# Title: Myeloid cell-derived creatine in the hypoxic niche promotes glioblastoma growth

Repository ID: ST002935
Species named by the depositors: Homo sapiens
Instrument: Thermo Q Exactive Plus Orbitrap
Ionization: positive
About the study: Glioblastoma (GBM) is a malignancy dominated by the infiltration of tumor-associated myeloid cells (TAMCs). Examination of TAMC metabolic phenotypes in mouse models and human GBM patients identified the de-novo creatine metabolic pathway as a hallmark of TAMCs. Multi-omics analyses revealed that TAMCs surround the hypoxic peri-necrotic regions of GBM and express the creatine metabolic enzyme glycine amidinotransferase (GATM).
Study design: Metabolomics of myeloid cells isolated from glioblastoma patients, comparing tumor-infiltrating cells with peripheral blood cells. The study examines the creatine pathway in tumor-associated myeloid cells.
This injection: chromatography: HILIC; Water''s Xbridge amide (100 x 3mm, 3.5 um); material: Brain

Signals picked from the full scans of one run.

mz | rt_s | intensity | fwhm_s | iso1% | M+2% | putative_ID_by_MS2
247.0577 | 565 | 3.1e7 | 17 | 6 | 2 |
176.1281 | 565 | 2.7e6 | 14 | 10 | - |
219.1240 | 567 | 6.6e6 | 17 | 9 | - |
178.0709 | 567 | 2.6e6 | 25 | - | - |
90.0549 | 569 | 4.6e7 | 6 | - | - |
110.0270 | 569 | 9.9e6 | 8 | 3 | - |
239.1389 | 569 | 5.5e6 | 15 | 13 | - |
247.1399 | 571 | 1.1e7 | 14 | 10 | - |
254.0692 | 571 | 5.7e6 | 15 | 11 | - |
105.1105 | 571 | 4.8e6 | 10 | - | - |
148.0426 | 571 | 4.2e6 | 14 | 4 | - |
189.1233 | 571 | 3.8e6 | 15 | 7 | - |
190.1073 | 573 | 3.0e7 | 15 | 9 | - |
91.0582 | 573 | 7.8e6 | 6 | - | - |
172.0968 | 573 | 6.5e6 | 14 | 9 | - |
176.0917 | 573 | 4.9e6 | 15 | 10 | - |
326.1455 | 573 | 4.1e6 | 12 | 17 | - |
110.0270 | 575 | 1.2e7 | 10 | 3 | 7 |
232.1178 | 575 | 9.1e6 | 10 | 11 | - |
132.0659 | 575 | 9.0e6 | 10 | - | - |
132.0708 | 575 | 3.8e6 | 8 | - | - |
227.1138 | 575 | 2.6e6 | 10 | - | - |
91.0582 | 577 | 1.7e7 | 17 | 12 | - |
190.1297 | 577 | 1.7e7 | 10 | 7 | - |
132.0705 | 577 | 6.9e6 | 21 | - | - |
169.0970 | 577 | 6.3e6 | 17 | 11 | - |
131.0816 | 579 | 2.0e7 | 19 | - | - |
211.1076 | 579 | 8.7e6 | 14 | 13 | - |
90.0519 | 579 | 3.6e6 | 17 | - | - |
90.0549 | 581 | 5.1e8 | 17 | 0 | - |
154.0586 | 581 | 9.6e6 | 17 | 8 | - |
132.0662 | 581 | 8.1e6 | 10 | - | - |
264.1430 | 581 | 3.8e6 | 15 | - | - |
263.1462 | 583 | 2.1e8 | 15 | 8 | 1 |
132.0715 | 583 | 1.1e7 | 15 | - | - |
132.0809 | 583 | 8.9e6 | 15 | - | - |
525.2849 | 583 | 3.5e6 | 12 | - | - |
90.0578 | 583 | 3.2e6 | 17 | - | - |
132.0767 | 585 | 1.5e9 | 17 | 0 | - |
133.0800 | 585 | 6.8e7 | 17 | - | - |
133.0737 | 585 | 1.6e7 | 17 | 5 | - |
293.1817 | 585 | 6.7e6 | 10 | 10 | - |
152.0218 | 585 | 4.9e6 | 8 | - | - |
162.1195 | 585 | 2.8e6 | 15 | - | - |
162.1124 | 586 | 4.8e8 | 14 | 7 | 1 | C7H16NO3+
79.9896 | 586 | 1.6e7 | 8 | - | - |
323.2172 | 586 | 3.2e6 | 10 | - | - |
62.0603 | 588 | 5.6e7 | 19 | 3 | - |
432.1710 | 588 | 7.4e6 | 14 | - | - |
301.1018 | 588 | 6.3e6 | 12 | - | - |
170.0325 | 590 | 3.9e8 | 12 | 4 | 7 |
165.9666 | 590 | 1.6e7 | 23 | - | - |
152.0220 | 590 | 1.1e7 | 8 | - | - |
339.0575 | 590 | 6.8e6 | 10 | - | - |
171.0299 | 590 | 4.2e6 | 12 | - | - |
120.0655 | 592 | 1.8e8 | 17 | 5 | - | C4H10NO3+
207.9884 | 592 | 4.8e7 | 12 | 6 | 14 |
327.0464 | 592 | 8.5e6 | 10 | 8 | 17 |
377.0135 | 592 | 3.2e6 | 8 | - | - |
146.0810 | 592 | 3.2e6 | 15 | - | - |
167.9648 | 592 | 2.7e6 | 21 | - | - |
79.9897 | 594 | 5.7e7 | 10 | - | - |
74.0600 | 594 | 6.7e6 | 21 | - | - |
365.0022 | 594 | 6.2e6 | 12 | 12 | 18 |
102.0549 | 594 | 5.8e6 | 17 | - | - |
369.0932 | 594 | 3.8e6 | 10 | - | - |
361.1730 | 594 | 3.4e6 | 14 | - | - |
140.9947 | 594 | 2.6e6 | 14 | - | - |
200.0683 | 596 | 2.1e8 | 14 | 7 | 7 |
114.0662 | 596 | 2.5e7 | 58 | 6 | 2 |
352.9910 | 596 | 9.0e6 | 12 | 9 | 20 |
305.9652 | 596 | 3.8e6 | 12 | - | - |
357.0820 | 596 | 3.5e6 | 12 | - | - |
195.9773 | 598 | 1.0e8 | 14 | 5 | 15 |
293.9540 | 598 | 1.8e7 | 12 | 7 | 22 |
298.0450 | 598 | 6.5e6 | 14 | 11 | 16 |
391.9309 | 600 | 7.1e6 | 10 | 10 | 26 |
122.9244 | 602 | 7.3e6 | 17 | - | - |
318.8782 | 602 | 4.9e6 | 14 | - | - |
136.9401 | 604 | 2.6e8 | 17 | 2 | 15 |
234.9170 | 604 | 1.1e8 | 14 | 4 | 23 |
79.9897 | 604 | 6.6e7 | 10 | 2 | 9 |
332.8938 | 604 | 4.3e7 | 12 | 7 | 28 |
176.8752 | 604 | 1.7e7 | 14 | 2 | 21 |
430.8707 | 604 | 7.9e6 | 12 | 8 | 37 |
220.9014 | 604 | 4.7e6 | 14 | - | - |
528.8480 | 604 | 3.1e6 | 10 | 16 | 45 |
290.8833 | 604 | 2.7e6 | 12 | - | - |
347.9046 | 606 | 9.4e6 | 10 | 5 | 24 |
150.0583 | 606 | 9.1e6 | 33 | - | - | Methionine, C5H11NO2S [M+H]+
94.9296 | 606 | 7.8e6 | 17 | - | - |
445.8817 | 606 | 3.4e6 | 8 | - | - |
112.8957 | 606 | 2.9e6 | 19 | - | - |
79.9897 | 608 | 6.5e7 | 12 | 2 | 9 |
76.0393 | 608 | 2.0e7 | 8 | - | - |
249.9280 | 608 | 1.4e7 | 12 | 4 | 21 |
151.9510 | 610 | 8.8e7 | 12 | 2 | 15 |
104.1069 | 610 | 2.6e7 | 17 | - | - |
264.9389 | 610 | 5.5e6 | 10 | - | - |
362.9155 | 610 | 3.1e6 | 10 | - | - |
265.1117 | 612 | 4.1e7 | 23 | 12 | 25 | C12H17N4OS+
241.9649 | 612 | 2.8e6 | 8 | - | - |
120.9662 | 612 | 2.6e6 | 19 | - | - |
76.0393 | 614 | 4.1e7 | 12 | 2 | - |
162.1124 | 614 | 2.4e7 | 10 | - | - | C7H16NO3+
118.0862 | 614 | 1.8e7 | 23 | - | - | C5H12NO2+
204.0091 | 614 | 4.3e6 | 8 | - | - |
117.0659 | 614 | 3.2e6 | 14 | - | - |
229.1546 | 616 | 6.9e7 | 10 | 11 | - |
135.9771 | 616 | 2.1e7 | 10 | 2 | 7 |
64.0160 | 616 | 2.1e7 | 6 | - | - |
166.0532 | 616 | 1.4e7 | 12 | 6 | 4 |
83.0603 | 616 | 8.1e6 | 14 | - | - |
218.9432 | 616 | 5.9e6 | 12 | - | - |
182.0924 | 616 | 5.8e6 | 12 | 10 | 35 |
120.9662 | 617 | 1.7e7 | 14 | 2 | 6 |
188.0351 | 617 | 4.2e6 | 10 | - | - |
217.9801 | 617 | 3.6e6 | 8 | - | - |
217.0171 | 617 | 3.4e6 | 8 | - | - |
120.0032 | 619 | 3.3e7 | 8 | 3 | - |
202.9692 | 619 | 2.1e7 | 14 | 4 | 6 |
202.0062 | 619 | 9.9e6 | 10 | - | - |
251.1365 | 619 | 3.8e6 | 12 | 19 | - |
210.0170 | 619 | 3.7e6 | 8 | - | - |
87.0440 | 619 | 3.5e6 | 15 | - | - |
86.0600 | 619 | 3.5e6 | 15 | - | - |
164.0083 | 619 | 3.4e6 | 12 | - | - |
288.0541 | 619 | 2.9e6 | 10 | - | - |
299.9830 | 619 | 2.9e6 | 8 | - | - |
104.0706 | 621 | 6.4e7 | 12 | 4 | - | C4H10NO2+
284.9721 | 621 | 1.7e7 | 15 | 6 | 6 |
207.0141 | 621 | 1.1e7 | 14 | 6 | 6 |
284.0091 | 621 | 9.4e6 | 10 | 8 | - |
366.9749 | 621 | 5.4e6 | 43 | - | - |
289.0170 | 621 | 3.2e6 | 12 | - | - |
366.0118 | 621 | 2.7e6 | 10 | - | - |
130.0498 | 623 | 3.2e7 | 15 | 5 | - |
148.0344 | 623 | 2.6e7 | 12 | 4 | - |
230.0374 | 623 | 9.9e6 | 14 | 6 | - |
312.0403 | 623 | 6.6e6 | 14 | 8 | - |
171.0762 | 623 | 2.7e6 | 14 | - | - |
147.0763 | 625 | 1.4e8 | 12 | 7 | 1 | Glutamine, C5H10N2O3 [M+H]+
134.0188 | 625 | 4.5e6 | 44 | - | - |
337.1090 | 625 | 3.2e6 | 12 | - | - |
191.0402 | 627 | 1.1e8 | 14 | 6 | - |
273.0432 | 627 | 3.7e7 | 14 | 7 | - |
169.0583 | 627 | 2.8e7 | 15 | 6 | - |
355.0460 | 627 | 2.0e7 | 14 | 10 | - |
437.0491 | 627 | 8.0e6 | 14 | 13 | - |
359.0909 | 627 | 6.9e6 | 14 | 14 | - |
232.0667 | 627 | 4.5e6 | 14 | - | - |
519.0523 | 627 | 4.0e6 | 12 | - | - |
441.0940 | 627 | 3.3e6 | 12 | - | - |
523.0973 | 627 | 2.6e6 | 10 | - | - |
318.0645 | 629 | 8.5e6 | 10 | 8 | - |
296.0656 | 629 | 5.0e6 | 19 | 15 | 8 |
368.0913 | 629 | 4.6e6 | 10 | - | - |
178.0586 | 631 | 6.2e7 | 14 | 6 | - |
104.1069 | 631 | 3.3e7 | 21 | 5 | - |
400.0675 | 631 | 4.5e6 | 10 | - | - |
156.0767 | 633 | 1.0e8 | 14 | 6 | - | histidine, C6H9N3O2 [M+H]+
200.0405 | 633 | 5.7e7 | 14 | 7 | - |
280.0918 | 633 | 5.0e7 | 14 | 9 | - |
133.0606 | 633 | 1.9e7 | 6 | - | - |
282.0435 | 633 | 1.7e7 | 15 | 8 | - |
362.0947 | 633 | 1.5e7 | 14 | 13 | - |
364.0464 | 633 | 9.4e6 | 14 | 10 | - |
258.1100 | 633 | 8.6e6 | 15 | - | - |
446.0495 | 633 | 4.5e6 | 17 | 13 | - |
165.9877 | 633 | 3.5e6 | 15 | - | - |
444.0978 | 633 | 3.1e6 | 15 | - | - |
409.0678 | 633 | 2.9e6 | 12 | - | - |
150.0137 | 635 | 1.2e8 | 15 | 3 | 1 |
232.0167 | 635 | 4.7e7 | 15 | 5 | 1 |
314.0196 | 635 | 3.8e7 | 15 | 8 | 2 |
106.0498 | 635 | 1.6e7 | 15 | 3 | - | C3H8NO3+
277.0380 | 635 | 1.1e7 | 12 | 6 | - |
359.0409 | 635 | 6.6e6 | 14 | 8 | - |
327.0648 | 635 | 5.7e6 | 10 | 14 | - |
407.1159 | 635 | 2.8e6 | 12 | - | - |
528.0530 | 635 | 2.6e6 | 21 | - | - |
133.0607 | 637 | 2.8e7 | 15 | 5 | - |
396.0225 | 637 | 1.6e7 | 17 | 11 | - |
90.0549 | 637 | 1.6e7 | 35 | - | - |
116.0706 | 637 | 1.1e7 | 25 | - | - |
304.0489 | 637 | 6.0e6 | 12 | - | - |
441.0442 | 637 | 4.6e6 | 12 | 9 | - |
386.0518 | 637 | 3.1e6 | 14 | - | - |
177.0246 | 639 | 3.9e7 | 15 | 4 | - |
259.0276 | 641 | 1.7e7 | 15 | 5 | - |
341.0304 | 641 | 1.2e7 | 15 | - | - |
478.0258 | 641 | 9.4e6 | 17 | 16 | - |
560.0283 | 641 | 5.7e6 | 15 | 15 | - |
146.1175 | 641 | 5.2e6 | 12 | - | - |
642.0309 | 641 | 3.3e6 | 14 | - | - |
423.0335 | 643 | 7.3e6 | 14 | - | - |
505.0368 | 643 | 4.8e6 | 14 | - | - |
168.0994 | 643 | 2.9e6 | 14 | - | - |
587.0396 | 643 | 2.9e6 | 10 | 30 | - |
186.9953 | 646 | 4.2e8 | 33 | 4 | 1 |
